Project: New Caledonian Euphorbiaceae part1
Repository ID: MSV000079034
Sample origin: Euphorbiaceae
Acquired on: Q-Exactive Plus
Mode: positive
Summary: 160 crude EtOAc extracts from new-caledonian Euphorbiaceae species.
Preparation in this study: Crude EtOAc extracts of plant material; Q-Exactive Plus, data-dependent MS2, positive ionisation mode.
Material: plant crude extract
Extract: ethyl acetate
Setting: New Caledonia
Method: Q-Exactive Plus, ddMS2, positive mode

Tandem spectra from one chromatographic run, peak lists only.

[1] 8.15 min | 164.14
peak 72.938 11; peak 90.948 4; peak 95.049 1; peak 113.964 39; peak 122.071 2; peak 131.974 9; peak 135.104 1; peak 137.096 1; peak 164.143 100

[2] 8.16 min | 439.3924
peak 69.070 25; peak 81.070 28; peak 95.086 68; peak 107.086 22; peak 109.101 100; peak 121.101 23; peak 123.117 49; peak 135.117 16; peak 149.132 21; peak 163.148 15

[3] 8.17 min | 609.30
peak 460.221 4; peak 461.228 11; peak 462.235 14; peak 463.239 4; peak 547.271 7; peak 548.273 100; peak 549.276 41; peak 550.279 4; peak 609.297 11

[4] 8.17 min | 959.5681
peak 204.113 12; peak 537.302 100; peak 538.306 19; peak 607.307 4; peak 959.568 79

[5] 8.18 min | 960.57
peak 204.113 8; peak 537.302 100; peak 538.306 44; peak 539.308 6; peak 607.308 4; peak 960.571 68

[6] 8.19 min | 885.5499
peak 420.230 14; peak 477.227 29; peak 501.228 15; peak 503.244 73; peak 521.213 14; peak 547.233 100; peak 548.239 28; peak 579.260 25; peak 606.247 17; peak 607.254 36

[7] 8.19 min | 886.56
peak 420.232 30; peak 477.228 59; peak 492.257 24; peak 503.245 76; peak 504.249 36; peak 521.214 28; peak 547.235 100; peak 548.239 57; peak 579.261 29; peak 607.255 50

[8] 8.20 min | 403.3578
peak 81.070 29; peak 95.086 100; peak 109.102 84; peak 111.081 34; peak 121.101 31; peak 123.117 26; peak 135.117 28; peak 149.133 30; peak 205.195 48; peak 283.263 27

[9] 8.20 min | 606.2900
peak 459.217 5; peak 460.225 7; peak 461.234 11; peak 547.271 100; peak 575.266 3

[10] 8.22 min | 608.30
peak 433.238 4; peak 459.215 3; peak 460.224 12; peak 461.232 22; peak 462.237 11; peak 505.215 3; peak 547.270 100; peak 548.274 88; peak 549.276 12; peak 608.295 28

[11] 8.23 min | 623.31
peak 460.221 6; peak 461.229 13; peak 462.236 16; peak 474.238 6; peak 534.255 14; peak 561.289 8; peak 562.290 100; peak 563.293 38; peak 594.277 10; peak 623.314 17

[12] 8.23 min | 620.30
peak 459.217 6; peak 460.225 8; peak 461.234 14; peak 473.234 5; peak 487.252 3; peak 533.252 12; peak 561.286 100; peak 593.273 9

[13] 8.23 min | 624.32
peak 461.227 9; peak 462.234 15; peak 463.239 15; peak 535.259 13; peak 561.288 5; peak 562.290 14; peak 563.292 100; peak 564.295 35; peak 595.280 10; peak 624.316 17

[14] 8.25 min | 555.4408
peak 55.055 31; peak 67.055 52; peak 69.070 45; peak 79.055 61; peak 81.070 72; peak 93.070 100; peak 95.086 69; peak 107.086 62; peak 121.101 58; peak 135.117 43

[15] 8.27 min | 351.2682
peak 81.070 64; peak 93.070 45; peak 95.086 54; peak 105.070 42; peak 119.086 51; peak 121.101 37; peak 123.117 100; peak 133.101 44; peak 145.101 43; peak 161.096 39

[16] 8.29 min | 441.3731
peak 81.070 23; peak 95.086 47; peak 107.086 25; peak 109.101 22; peak 121.101 27; peak 123.117 8; peak 135.117 28; peak 149.132 8; peak 191.179 100; peak 192.183 13

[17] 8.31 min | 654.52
peak 89.060 13; peak 133.086 4; peak 311.294 100; peak 312.298 12

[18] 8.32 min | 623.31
peak 460.221 4; peak 461.230 11; peak 462.236 15; peak 534.254 10; peak 561.288 7; peak 562.289 100; peak 563.292 38; peak 564.296 4; peak 594.276 4; peak 623.315 7

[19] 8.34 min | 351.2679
peak 69.070 68; peak 93.070 64; peak 95.086 78; peak 105.070 90; peak 107.086 68; peak 109.101 63; peak 119.086 100; peak 121.101 75; peak 133.101 69; peak 145.101 70

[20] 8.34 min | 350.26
peak 69.070 60; peak 93.070 56; peak 95.086 73; peak 105.070 86; peak 107.086 72; peak 119.086 100; peak 121.101 76; peak 133.101 71; peak 145.101 73; peak 157.101 58

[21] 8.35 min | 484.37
peak 57.071 1; peak 69.070 2; peak 71.086 1; peak 81.070 1; peak 83.086 1; peak 84.081 1; peak 89.060 1; peak 199.094 1; peak 206.081 1; peak 484.369 100

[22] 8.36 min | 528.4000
peak 57.071 1; peak 67.055 1; peak 69.071 1; peak 81.070 1; peak 89.060 2; peak 93.070 1; peak 243.120 2; peak 250.129 2; peak 528.396 100

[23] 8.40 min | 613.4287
peak 81.071 58; peak 93.071 60; peak 105.071 76; peak 107.086 61; peak 119.087 100; peak 121.102 69; peak 133.102 74; peak 145.102 81; peak 147.118 51; peak 157.102 59

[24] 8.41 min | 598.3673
peak 93.071 4; peak 95.087 3; peak 119.087 4; peak 121.102 8; peak 167.108 4; peak 233.156 5; peak 305.118 17; peak 320.142 100; peak 321.145 13

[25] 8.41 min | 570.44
peak 81.071 41; peak 93.071 52; peak 105.071 61; peak 107.087 50; peak 119.087 100; peak 121.102 45; peak 133.102 60; peak 145.102 86; peak 157.103 48; peak 159.118 43

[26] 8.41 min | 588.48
peak 84.082 57; peak 126.103 18; peak 127.087 22; peak 140.108 14; peak 178.135 10; peak 248.177 14; peak 266.188 30; peak 292.167 24; peak 310.178 100; peak 311.181 13

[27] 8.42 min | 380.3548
peak 57.071 31; peak 69.071 44; peak 71.087 23; peak 83.086 31; peak 84.045 12; peak 85.029 100; peak 85.102 14; peak 97.102 29; peak 102.056 49; peak 111.118 22

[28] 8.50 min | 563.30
peak 254.165 10; peak 282.160 41; peak 435.255 21; peak 447.216 11; peak 461.233 8; peak 507.277 6; peak 517.261 6; peak 535.301 21; peak 536.305 6; peak 563.302 100

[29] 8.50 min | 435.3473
peak 57.071 51; peak 69.071 63; peak 71.086 45; peak 81.070 30; peak 83.086 50; peak 95.086 31; peak 97.102 34; peak 137.060 57; peak 151.075 100; peak 153.055 38

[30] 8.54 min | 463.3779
peak 57.071 51; peak 69.070 27; peak 71.086 41; peak 81.070 21; peak 83.086 23; peak 85.102 26; peak 95.086 20; peak 97.101 18; peak 127.075 43; peak 139.075 100

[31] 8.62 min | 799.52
peak 81.071 2; peak 89.060 3; peak 95.086 3; peak 208.145 3; peak 375.251 1; peak 376.255 2; peak 446.260 1; peak 519.294 1; peak 520.298 3; peak 799.524 100

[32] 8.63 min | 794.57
peak 67.055 75; peak 79.055 43; peak 81.070 100; peak 93.070 74; peak 95.086 83; peak 107.086 61; peak 109.101 51; peak 121.101 76; peak 135.117 57; peak 149.132 36

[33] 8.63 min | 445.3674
peak 57.071 70; peak 69.070 62; peak 71.086 51; peak 83.086 43; peak 97.101 28; peak 137.060 100; peak 139.075 30; peak 151.075 35; peak 165.091 28; peak 417.372 39

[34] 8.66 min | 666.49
peak 95.086 6; peak 204.113 100; peak 205.117 8; peak 311.295 5; peak 358.176 52; peak 359.179 9; peak 382.177 28; peak 383.182 7; peak 469.368 16; peak 634.458 11

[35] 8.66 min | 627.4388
peak 81.070 48; peak 93.070 63; peak 105.070 63; peak 107.086 52; peak 119.086 100; peak 121.101 86; peak 133.101 75; peak 145.101 97; peak 157.101 61; peak 159.117 54

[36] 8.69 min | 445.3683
peak 57.071 55; peak 69.070 81; peak 71.086 41; peak 81.070 48; peak 83.086 59; peak 95.086 45; peak 97.101 43; peak 109.101 29; peak 139.075 100; peak 165.091 29

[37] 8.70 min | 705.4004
peak 129.053 58; peak 164.094 47; peak 277.069 100; peak 278.072 8; peak 417.226 92; peak 418.229 12; peak 425.085 19; peak 565.243 28; peak 566.245 5; peak 705.396 16

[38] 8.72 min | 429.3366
peak 57.071 71; peak 69.070 100; peak 71.086 51; peak 81.070 95; peak 83.086 70; peak 95.086 87; peak 97.101 50; peak 109.101 60; peak 167.070 87; peak 205.086 40

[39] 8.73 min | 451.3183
peak 63.918 13; peak 89.060 10; peak 133.086 4; peak 204.113 4; peak 225.053 3; peak 226.060 100; peak 227.064 10; peak 436.296 6; peak 451.319 77

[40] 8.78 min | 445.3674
peak 57.071 74; peak 69.070 53; peak 71.086 49; peak 83.086 44; peak 85.102 29; peak 97.101 33; peak 137.059 100; peak 139.075 32; peak 151.075 34; peak 179.070 33

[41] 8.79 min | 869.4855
peak 93.070 6; peak 459.218 18; peak 460.224 11; peak 492.252 6; peak 519.235 6; peak 533.254 92; peak 534.258 24; peak 592.268 30; peak 593.275 100; peak 594.278 27

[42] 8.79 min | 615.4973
peak 67.055 35; peak 69.071 33; peak 81.070 51; peak 83.086 27; peak 89.060 100; peak 95.086 47; peak 107.086 30; peak 109.102 36; peak 121.102 35; peak 133.086 33

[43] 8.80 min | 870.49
peak 93.070 7; peak 459.217 15; peak 460.223 13; peak 461.229 9; peak 533.255 82; peak 534.258 46; peak 592.268 26; peak 593.275 100; peak 594.279 53; peak 595.281 8

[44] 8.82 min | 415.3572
peak 57.071 7; peak 69.070 4; peak 71.086 5; peak 150.067 4; peak 151.075 100; peak 152.078 6; peak 165.091 4; peak 177.091 33; peak 191.107 24; peak 205.122 11

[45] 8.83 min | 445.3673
peak 57.071 60; peak 69.070 54; peak 71.086 37; peak 81.070 26; peak 83.086 35; peak 97.102 31; peak 137.060 56; peak 139.075 40; peak 151.075 29; peak 177.091 100

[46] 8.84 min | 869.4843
peak 93.070 5; peak 459.218 14; peak 460.223 9; peak 519.237 6; peak 532.246 5; peak 533.255 81; peak 534.258 21; peak 592.268 27; peak 593.276 100; peak 594.279 22

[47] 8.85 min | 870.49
peak 93.070 6; peak 459.218 14; peak 460.223 15; peak 461.230 7; peak 533.255 80; peak 534.258 46; peak 592.268 25; peak 593.275 100; peak 594.279 60; peak 595.282 9

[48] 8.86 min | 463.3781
peak 57.071 35; peak 69.070 39; peak 71.086 25; peak 83.086 34; peak 97.102 22; peak 137.060 24; peak 139.075 49; peak 177.091 100; peak 179.070 23; peak 445.367 27

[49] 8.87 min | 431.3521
peak 55.055 13; peak 57.071 35; peak 69.070 39; peak 71.086 26; peak 83.086 28; peak 85.102 14; peak 97.102 19; peak 111.117 9; peak 151.075 9; peak 167.070 100

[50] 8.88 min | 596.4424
peak 246.160 12; peak 258.124 39; peak 259.128 5; peak 274.155 100; peak 275.158 9

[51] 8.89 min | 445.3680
peak 57.071 53; peak 69.070 69; peak 71.086 33; peak 81.070 49; peak 83.086 60; peak 95.086 42; peak 97.101 40; peak 109.101 29; peak 139.075 100; peak 165.054 26

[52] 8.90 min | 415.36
peak 57.071 8; peak 69.070 5; peak 71.086 6; peak 95.086 4; peak 150.067 6; peak 151.075 100; peak 152.079 6; peak 177.091 28; peak 191.107 22; peak 205.122 11

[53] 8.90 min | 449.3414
peak 55.055 33; peak 57.071 54; peak 69.070 78; peak 71.086 37; peak 83.086 56; peak 97.102 39; peak 171.080 34; peak 187.075 100; peak 197.096 27; peak 225.091 48

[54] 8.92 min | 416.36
peak 57.071 8; peak 71.086 6; peak 150.067 5; peak 151.075 100; peak 152.078 17; peak 177.091 28; peak 178.094 5; peak 191.107 22; peak 192.110 5; peak 205.122 11

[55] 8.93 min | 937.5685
peak 533.219 21; peak 537.250 65; peak 538.254 17; peak 555.260 38; peak 571.255 85; peak 572.262 100; peak 573.266 19; peak 581.239 22; peak 599.250 81; peak 600.253 21

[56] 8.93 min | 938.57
peak 537.250 50; peak 538.253 29; peak 555.260 28; peak 556.264 18; peak 571.255 67; peak 572.261 100; peak 573.265 39; peak 581.239 17; peak 599.250 60; peak 600.253 32

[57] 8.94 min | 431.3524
peak 57.071 30; peak 69.071 24; peak 71.086 24; peak 83.086 17; peak 85.102 12; peak 97.102 14; peak 151.075 24; peak 165.091 11; peak 167.070 100; peak 207.102 11

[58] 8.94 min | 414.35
peak 57.071 4; peak 69.071 8; peak 95.086 5; peak 150.068 15; peak 151.075 100; peak 152.081 6; peak 165.091 6; peak 177.091 16; peak 191.107 26; peak 205.122 13

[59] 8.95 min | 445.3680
peak 57.071 55; peak 69.070 85; peak 71.086 36; peak 81.070 45; peak 83.086 66; peak 95.086 52; peak 97.102 41; peak 109.101 30; peak 139.075 100; peak 165.055 35

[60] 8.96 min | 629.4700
peak 204.113 5; peak 205.121 5; peak 246.160 6; peak 258.123 64; peak 259.127 15; peak 273.147 15; peak 274.154 17; peak 306.181 5; peak 332.160 100; peak 333.163 33

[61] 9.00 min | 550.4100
peak 81.070 40; peak 93.070 68; peak 105.070 59; peak 107.086 67; peak 119.086 100; peak 121.101 68; peak 131.086 47; peak 133.101 47; peak 145.101 64; peak 157.101 40

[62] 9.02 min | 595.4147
peak 81.070 41; peak 93.070 65; peak 105.070 42; peak 107.086 60; peak 119.086 100; peak 121.101 71; peak 131.086 62; peak 133.101 41; peak 145.101 73; peak 157.101 49

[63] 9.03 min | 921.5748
peak 519.240 19; peak 537.251 29; peak 549.251 28; peak 565.246 100; peak 566.249 22; peak 583.255 29; peak 593.240 57; peak 594.244 14; peak 625.267 42; peak 643.277 18

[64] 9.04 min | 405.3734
peak 57.071 44; peak 71.086 36; peak 139.076 100; peak 151.112 34; peak 167.107 45; peak 181.123 75; peak 195.138 73; peak 209.154 55; peak 223.170 33; peak 405.373 51

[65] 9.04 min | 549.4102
peak 81.070 41; peak 93.070 71; peak 95.086 38; peak 105.070 59; peak 107.086 64; peak 119.086 100; peak 121.101 94; peak 131.086 48; peak 133.101 57; peak 145.101 68

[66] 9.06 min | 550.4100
peak 81.070 45; peak 93.070 58; peak 95.086 42; peak 105.070 62; peak 107.086 60; peak 119.086 83; peak 121.101 100; peak 131.086 36; peak 133.101 55; peak 145.101 61

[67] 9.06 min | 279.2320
peak 67.055 87; peak 69.071 13; peak 81.070 100; peak 93.070 11; peak 95.086 89; peak 107.086 12; peak 109.101 36; peak 121.101 11; peak 123.117 22; peak 135.117 13

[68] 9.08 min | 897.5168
peak 459.217 16; peak 460.225 52; peak 461.231 22; peak 492.253 28; peak 519.239 32; peak 533.255 100; peak 534.258 28; peak 592.269 40; peak 593.276 95; peak 594.281 24

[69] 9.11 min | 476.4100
peak 57.070 21; peak 69.070 13; peak 71.086 25; peak 81.070 12; peak 83.086 12; peak 109.101 19; peak 151.075 25; peak 167.070 100; peak 193.086 12; peak 207.101 19

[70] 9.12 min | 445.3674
peak 57.071 53; peak 69.070 78; peak 71.086 38; peak 81.070 52; peak 83.086 69; peak 95.086 52; peak 97.101 41; peak 107.086 33; peak 109.101 30; peak 139.075 100

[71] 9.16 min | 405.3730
peak 57.071 46; peak 71.086 36; peak 139.075 100; peak 151.112 32; peak 167.107 47; peak 181.122 71; peak 195.138 75; peak 209.154 52; peak 223.169 33; peak 405.373 49

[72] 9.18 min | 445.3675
peak 57.071 56; peak 69.071 76; peak 71.086 42; peak 81.070 45; peak 83.086 56; peak 95.086 52; peak 97.102 46; peak 109.101 29; peak 139.075 100; peak 165.091 32

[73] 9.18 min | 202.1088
peak 79.030 5; peak 93.045 6; peak 119.060 4; peak 120.056 14; peak 121.064 4; peak 134.071 4; peak 161.082 100; peak 162.087 7; peak 179.093 6; peak 202.109 12

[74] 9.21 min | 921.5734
peak 311.294 23; peak 535.234 98; peak 536.236 28; peak 565.248 9; peak 567.258 6; peak 583.252 8; peak 594.249 34; peak 595.255 100; peak 596.258 21; peak 625.258 6

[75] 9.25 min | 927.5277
peak 459.218 14; peak 461.232 15; peak 533.255 22; peak 593.276 37; peak 607.292 27; peak 609.307 15; peak 839.510 19; peak 867.505 100; peak 868.508 48; peak 927.527 50

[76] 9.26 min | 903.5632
peak 493.263 16; peak 503.245 62; peak 504.248 16; peak 521.255 35; peak 537.250 70; peak 538.257 100; peak 539.260 20; peak 547.234 19; peak 565.246 68; peak 566.248 19

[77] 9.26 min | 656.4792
peak 57.071 4; peak 69.071 4; peak 165.090 18; peak 191.105 9; peak 192.113 51; peak 204.113 100; peak 205.118 8; peak 359.163 5; peak 377.174 6; peak 378.181 4

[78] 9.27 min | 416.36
peak 57.071 7; peak 71.086 6; peak 150.068 6; peak 151.076 100; peak 152.079 13; peak 177.091 28; peak 178.095 6; peak 191.107 23; peak 192.110 4; peak 205.122 12

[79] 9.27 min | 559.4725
peak 67.055 48; peak 69.071 56; peak 81.070 100; peak 83.086 31; peak 93.070 44; peak 95.086 91; peak 107.086 42; peak 109.101 56; peak 121.101 43; peak 123.117 30

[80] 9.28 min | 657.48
peak 69.070 6; peak 165.090 28; peak 191.105 16; peak 192.113 81; peak 193.117 12; peak 204.113 100; peak 205.117 18; peak 359.163 8; peak 377.173 10; peak 378.179 7

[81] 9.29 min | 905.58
peak 504.247 12; peak 538.255 23; peak 539.261 20; peak 566.249 15; peak 567.260 93; peak 568.264 23; peak 595.255 20; peak 626.273 30; peak 627.281 100; peak 628.285 24

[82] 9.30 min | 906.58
peak 493.223 8; peak 567.261 92; peak 568.264 51; peak 569.267 7; peak 595.255 19; peak 596.259 11; peak 626.274 23; peak 627.281 100; peak 628.285 55; peak 629.288 8

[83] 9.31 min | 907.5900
peak 494.227 9; peak 567.260 53; peak 568.263 94; peak 569.266 28; peak 595.254 9; peak 596.258 20; peak 626.274 12; peak 627.279 67; peak 628.284 100; peak 629.287 35

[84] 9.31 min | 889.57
peak 486.238 27; peak 504.248 32; peak 516.247 33; peak 531.239 51; peak 532.242 100; peak 533.245 31; peak 550.252 23; peak 559.233 28; peak 560.237 51; peak 592.263 33

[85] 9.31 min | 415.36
peak 57.071 6; peak 71.086 4; peak 135.081 4; peak 150.068 11; peak 151.076 100; peak 152.080 5; peak 165.091 3; peak 177.091 24; peak 191.107 24; peak 205.123 10

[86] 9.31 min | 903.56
peak 503.245 73; peak 504.248 19; peak 521.256 41; peak 537.251 76; peak 538.258 100; peak 539.262 23; peak 547.235 22; peak 565.246 81; peak 566.249 21; peak 567.261 18

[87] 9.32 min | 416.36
peak 57.071 4; peak 150.068 15; peak 151.075 100; peak 152.079 11; peak 177.091 17; peak 178.095 4; peak 191.107 22; peak 192.110 3; peak 205.122 7; peak 416.366 4

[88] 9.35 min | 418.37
peak 150.068 21; peak 151.076 100; peak 152.079 55; peak 153.082 8; peak 164.083 3; peak 177.091 4; peak 178.095 5; peak 191.107 17; peak 192.110 15; peak 193.113 3

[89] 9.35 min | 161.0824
peak 68.050 16; peak 79.030 23; peak 80.037 17; peak 93.045 27; peak 119.061 7; peak 120.056 76; peak 121.064 61; peak 133.064 7; peak 134.072 19; peak 161.083 100

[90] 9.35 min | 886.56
peak 485.235 22; peak 503.245 35; peak 515.246 31; peak 521.261 11; peak 531.241 100; peak 547.235 10; peak 549.251 25; peak 559.235 52; peak 591.261 34; peak 609.272 12

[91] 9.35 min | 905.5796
peak 504.248 8; peak 538.256 15; peak 539.262 13; peak 566.250 12; peak 567.261 96; peak 568.265 24; peak 595.256 20; peak 626.275 29; peak 627.282 100; peak 628.286 24

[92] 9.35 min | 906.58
peak 493.223 7; peak 494.228 7; peak 567.261 95; peak 568.265 50; peak 595.257 18; peak 596.260 11; peak 626.275 24; peak 627.282 100; peak 628.286 53; peak 629.289 8

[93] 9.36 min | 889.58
peak 486.240 25; peak 504.249 33; peak 516.249 33; peak 531.241 57; peak 532.244 100; peak 533.247 31; peak 550.254 26; peak 559.236 28; peak 560.239 56; peak 592.265 32

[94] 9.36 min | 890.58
peak 504.248 35; peak 516.249 39; peak 517.252 30; peak 531.240 35; peak 532.244 100; peak 533.247 97; peak 560.239 50; peak 561.242 54; peak 592.265 29; peak 593.268 36

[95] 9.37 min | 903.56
peak 503.244 71; peak 504.249 20; peak 521.255 40; peak 537.249 74; peak 538.256 100; peak 539.260 21; peak 547.233 29; peak 565.245 76; peak 566.248 23; peak 607.254 16

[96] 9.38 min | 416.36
peak 57.071 3; peak 150.068 18; peak 151.076 100; peak 152.080 10; peak 177.091 12; peak 191.107 23; peak 205.122 4; peak 416.366 6

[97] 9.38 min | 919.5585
peak 535.236 18; peak 563.232 25; peak 581.240 100; peak 582.244 22; peak 593.240 42; peak 594.244 13; peak 595.257 19; peak 623.251 35; peak 641.261 61; peak 642.264 16

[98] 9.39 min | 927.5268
peak 461.233 15; peak 533.254 19; peak 575.266 12; peak 593.276 15; peak 607.293 17; peak 609.307 18; peak 839.512 21; peak 867.506 100; peak 868.508 43; peak 927.528 23

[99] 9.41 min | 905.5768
peak 504.248 9; peak 538.256 12; peak 539.262 12; peak 566.252 10; peak 567.261 100; peak 568.264 23; peak 595.255 23; peak 626.274 30; peak 627.281 79; peak 628.285 19

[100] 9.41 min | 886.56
peak 475.210 9; peak 485.234 22; peak 503.244 33; peak 515.244 32; peak 521.260 11; peak 531.239 100; peak 549.250 25; peak 559.234 53; peak 591.260 34; peak 609.271 13

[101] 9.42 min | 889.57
peak 504.248 33; peak 515.245 22; peak 516.248 34; peak 531.240 54; peak 532.243 100; peak 533.246 32; peak 550.254 26; peak 559.234 26; peak 560.238 54; peak 592.264 33

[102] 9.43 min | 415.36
peak 57.071 4; peak 150.068 16; peak 151.075 100; peak 152.083 6; peak 177.091 17; peak 191.107 24; peak 205.122 7

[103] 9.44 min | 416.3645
peak 57.071 3; peak 150.068 19; peak 151.076 100; peak 152.080 11; peak 177.091 10; peak 191.107 24; peak 205.122 5; peak 416.366 6

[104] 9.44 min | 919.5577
peak 535.235 33; peak 563.231 27; peak 580.228 16; peak 581.240 100; peak 582.243 27; peak 593.240 43; peak 594.243 19; peak 595.255 26; peak 623.251 39; peak 641.261 51

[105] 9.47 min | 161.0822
peak 68.050 16; peak 79.029 22; peak 80.037 16; peak 93.045 28; peak 95.061 6; peak 107.061 6; peak 120.056 69; peak 121.064 60; peak 134.071 20; peak 161.082 100

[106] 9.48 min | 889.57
peak 503.244 23; peak 504.247 29; peak 516.247 34; peak 531.239 51; peak 532.242 100; peak 533.246 28; peak 550.254 27; peak 559.234 29; peak 560.237 47; peak 592.263 32

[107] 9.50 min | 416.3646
peak 64.028 7; peak 150.068 19; peak 151.075 100; peak 152.081 10; peak 164.083 3; peak 177.091 10; peak 191.107 24; peak 205.123 4; peak 416.364 7

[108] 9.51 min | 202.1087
peak 79.030 5; peak 93.045 6; peak 119.061 3; peak 120.056 16; peak 121.064 3; peak 134.071 4; peak 161.082 100; peak 162.087 6; peak 179.093 7; peak 202.109 14

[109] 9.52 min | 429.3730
peak 57.071 23; peak 71.086 16; peak 85.102 9; peak 149.096 13; peak 163.111 18; peak 165.091 100; peak 166.094 7; peak 177.091 14; peak 191.106 15; peak 205.122 13

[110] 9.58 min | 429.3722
peak 57.070 19; peak 71.086 15; peak 85.102 7; peak 149.096 10; peak 163.111 16; peak 165.091 100; peak 166.094 8; peak 177.091 12; peak 191.106 16; peak 205.122 13

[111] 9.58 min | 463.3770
peak 57.070 62; peak 69.070 53; peak 71.086 40; peak 83.086 39; peak 97.101 36; peak 137.059 37; peak 139.075 69; peak 165.091 30; peak 177.091 100; peak 445.367 30

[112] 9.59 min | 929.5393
peak 461.232 12; peak 533.255 15; peak 593.276 31; peak 607.291 22; peak 609.307 11; peak 667.311 12; peak 841.525 17; peak 869.520 100; peak 870.523 40; peak 929.542 53

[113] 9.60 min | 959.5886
peak 103.039 21; peak 547.232 13; peak 579.260 30; peak 606.246 14; peak 607.252 11; peak 621.270 93; peak 622.273 22; peak 680.284 26; peak 681.290 100; peak 682.294 26

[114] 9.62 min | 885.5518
peak 459.218 9; peak 460.221 4; peak 519.238 3; peak 533.255 100; peak 534.257 26; peak 592.268 35; peak 593.275 96; peak 594.279 25

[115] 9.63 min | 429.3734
peak 57.071 18; peak 71.086 14; peak 85.102 8; peak 149.096 10; peak 163.111 15; peak 164.083 8; peak 165.091 100; peak 177.091 13; peak 191.106 12; peak 205.122 13

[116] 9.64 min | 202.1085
peak 79.029 5; peak 93.045 4; peak 120.056 15; peak 121.064 4; peak 134.071 3; peak 161.082 100; peak 162.086 6; peak 179.092 4; peak 202.109 11

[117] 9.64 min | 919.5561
peak 517.224 15; peak 535.233 20; peak 547.233 20; peak 553.245 15; peak 554.252 18; peak 563.228 100; peak 564.232 26; peak 581.238 19; peak 591.222 28; peak 623.249 23

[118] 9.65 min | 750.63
peak 81.070 1; peak 95.086 1; peak 107.086 1; peak 152.082 1; peak 311.296 1; peak 353.229 1; peak 444.950 1; peak 465.355 1; peak 635.170 1; peak 750.630 100
